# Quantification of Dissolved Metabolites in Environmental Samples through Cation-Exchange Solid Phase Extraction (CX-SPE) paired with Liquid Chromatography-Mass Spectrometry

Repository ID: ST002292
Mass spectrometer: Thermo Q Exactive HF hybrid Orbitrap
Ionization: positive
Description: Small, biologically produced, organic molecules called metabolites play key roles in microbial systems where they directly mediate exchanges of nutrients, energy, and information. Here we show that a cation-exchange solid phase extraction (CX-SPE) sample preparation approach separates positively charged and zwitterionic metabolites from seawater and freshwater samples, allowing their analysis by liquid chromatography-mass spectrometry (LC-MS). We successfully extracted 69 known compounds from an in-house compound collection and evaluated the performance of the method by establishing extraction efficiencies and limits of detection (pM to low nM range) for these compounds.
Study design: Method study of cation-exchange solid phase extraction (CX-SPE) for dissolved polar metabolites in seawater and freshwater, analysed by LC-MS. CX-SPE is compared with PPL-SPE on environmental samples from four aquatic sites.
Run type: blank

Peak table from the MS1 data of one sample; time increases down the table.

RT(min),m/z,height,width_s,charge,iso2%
10.24,230.150,2.7e4,53,-,-
10.24,350.612,2.0e4,9,-,-
10.24,403.234,1.8e4,22,-,-
10.24,243.134,1.8e4,7,-,-
10.24,149.060,1.7e4,10,-,-
10.25,106.053,4.6e4,11,-,-
10.25,292.015,1.9e4,114,-,-
10.25,98.097,1.9e4,20,-,-
10.25,335.158,1.5e4,15,-,-
10.27,397.398,2.2e4,338,-,-
10.27,297.974,1.9e4,11,-,-
10.27,186.222,1.6e4,16,-,-
10.27,291.965,1.6e4,7,-,-
10.29,186.022,1.6e4,13,-,-
10.30,348.134,8.2e4,10,-,-
10.30,466.123,3.1e4,11,-,-
10.30,231.044,3.0e4,23,-,-
10.30,333.950,2.6e4,8,-,-
10.30,238.108,2.6e4,9,-,-
10.30,227.175,2.0e4,6,-,-
10.30,151.050,1.7e4,15,-,-
10.32,487.080,1.1e5,11,1,-
10.32,120.066,7.8e4,19,-,-
10.32,121.029,2.3e4,173,-,-
10.32,540.231,2.0e4,42,-,-
10.32,495.103,1.7e4,5,-,-
10.33,698.167,3.7e4,10,-,-
10.33,465.098,2.9e4,12,-,-
10.33,353.207,2.0e4,13,-,-
10.33,113.046,1.5e4,19,-,-
10.35,164.107,2.2e4,31,-,-
10.35,379.592,2.1e4,9,-,-
10.35,355.934,2.1e4,22,-,-
10.35,490.711,1.9e4,10,-,-
10.35,257.165,1.8e4,38,-,-
10.35,252.138,1.6e4,12,-,-
10.38,106.050,1.8e4,11,-,-
10.38,131.126,1.7e4,10,-,-
10.40,532.721,2.5e4,31,-,-
10.40,411.261,2.0e4,8,-,-
